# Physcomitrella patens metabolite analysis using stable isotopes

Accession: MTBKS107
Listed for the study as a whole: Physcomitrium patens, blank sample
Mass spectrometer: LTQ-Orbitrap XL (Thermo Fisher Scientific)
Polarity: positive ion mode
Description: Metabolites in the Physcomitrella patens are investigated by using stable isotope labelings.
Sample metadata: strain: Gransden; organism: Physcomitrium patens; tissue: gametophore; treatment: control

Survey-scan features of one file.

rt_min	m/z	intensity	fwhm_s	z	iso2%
10.33	149.045	4.1e4	202	-	-
10.42	314.145	7.4e4	16	1	-
10.42	135.065	3.1e4	16	-	-
10.42	297.118	1.4e4	16	-	-
10.46	141.959	1.3e5	34	-	-
10.64	170.081	5.2e4	13	1	-
10.69	202.180	7.0e4	16	1	-
10.77	182.985	1.1e5	26	-	-
10.77	163.133	4.8e4	32	-	-
10.77	292.133	2.2e4	13	1	-
10.86	320.996	3.0e4	13	-	-
10.86	336.014	2.3e4	13	-	-
10.90	283.102	5.7e4	16	1	-
10.90	121.050	5.0e4	16	-	-
10.90	328.160	4.5e4	13	1	-
10.90	305.084	2.2e4	13	1	-
10.90	274.176	1.5e4	13	-	-
10.95	141.959	1.2e5	21	-	-
10.95	195.088	6.7e4	32	-	-
10.99	227.035	5.3e4	240	-	-
11.13	388.181	1.4e4	16	-	-
11.17	141.959	1.3e5	26	-	-
11.17	182.985	1.2e5	31	-	-
11.17	158.003	7.7e4	26	-	-
11.17	163.133	5.2e4	29	-	-
11.17	308.081	5.1e4	18	2	-
11.17	613.159	3.9e4	16	1	9
11.21	191.954	7.7e4	26	-	-
11.25	518.172	3.1e4	15	1	-
11.25	177.039	1.5e4	15	-	-
11.30	119.107	5.7e4	26	-	-
11.34	195.088	7.3e4	29	-	-
11.34	284.134	2.4e4	26	1	-
11.34	137.132	1.4e4	347	-	-
11.52	358.134	1.8e4	16	1	-
11.56	680.224	2.4e4	31	1	-
11.61	141.959	1.2e5	16	-	-
11.61	119.107	5.9e4	94	-	-
11.65	182.985	1.3e5	11	-	-
11.65	282.119	3.1e4	13	-	-
11.65	563.231	2.9e4	13	1	-
11.69	274.176	2.5e4	18	1	-
11.74	132.102	5.9e4	8	-	-
11.74	251.124	1.7e4	57	1	-
11.78	410.670	8.6e4	10	2	-
11.78	842.277	2.7e4	23	1	-
11.78	825.251	2.3e4	25	1	-
11.82	141.959	1.1e5	36	-	-
11.82	191.954	5.1e4	29	-	-
11.87	186.956	1.2e5	31	-	-
11.87	171.149	1.0e5	26	-	-
11.87	195.088	7.7e4	31	-	-
11.87	535.188	6.1e4	10	1	-
11.87	486.128	1.4e4	10	-	-
11.91	158.003	8.4e4	31	-	-
11.91	170.081	3.3e4	10	-	-
11.95	193.068	2.3e4	10	-	-
12.00	165.055	2.9e4	8	-	-
12.00	245.077	2.6e4	10	-	-
12.04	247.129	3.9e4	12	-	-
12.04	190.071	2.8e4	12	-	-
12.08	356.137	2.8e4	10	-	-
12.08	132.104	2.2e4	10	-	-
12.12	284.134	1.2e5	10	1	-
12.12	138.091	6.5e4	7	-	-
12.12	191.954	6.2e4	15	-	-
12.12	105.055	4.1e4	10	-	-
12.12	267.108	1.9e4	10	-	-
12.12	112.018	1.4e4	22	-	-
12.16	171.149	9.6e4	29	-	-
12.16	663.198	5.2e4	9	1	-
12.16	402.161	4.7e4	12	1	-
12.16	515.111	3.9e4	9	-	-
12.16	382.134	3.9e4	12	1	-
12.16	666.283	2.7e4	12	1	-
12.20	314.145	3.2e4	12	-	-
12.20	268.104	1.8e4	14	-	-
12.24	122.068	4.9e4	11	-	-
12.27	274.176	1.0e5	11	1	-
12.27	241.155	4.9e4	36	1	-
12.27	624.235	1.9e4	9	-	-
12.27	528.368	1.4e4	14	1	-
12.31	132.102	1.2e5	9	-	-
12.31	305.001	2.9e4	14	-	-
12.31	177.647	2.2e4	11	2	-
12.31	213.980	2.1e4	14	-	-
12.31	425.093	1.6e4	11	-	-
12.31	263.975	1.5e4	14	-	-
12.35	183.085	1.2e5	12	-	-
12.35	442.119	3.2e4	11	-	-
12.35	136.076	3.0e4	12	-	-
12.35	197.147	2.3e4	11	-	-
12.35	493.203	1.6e4	12	-	-
12.35	393.286	1.4e4	9	-	-
12.39	165.055	8.4e4	9	1	-
12.39	311.281	5.2e4	14	1	-
12.39	156.144	3.5e4	14	2	-
12.39	182.084	1.8e4	9	-	-
12.39	182.077	1.6e4	9	-	-
12.39	202.636	1.4e4	12	-	-
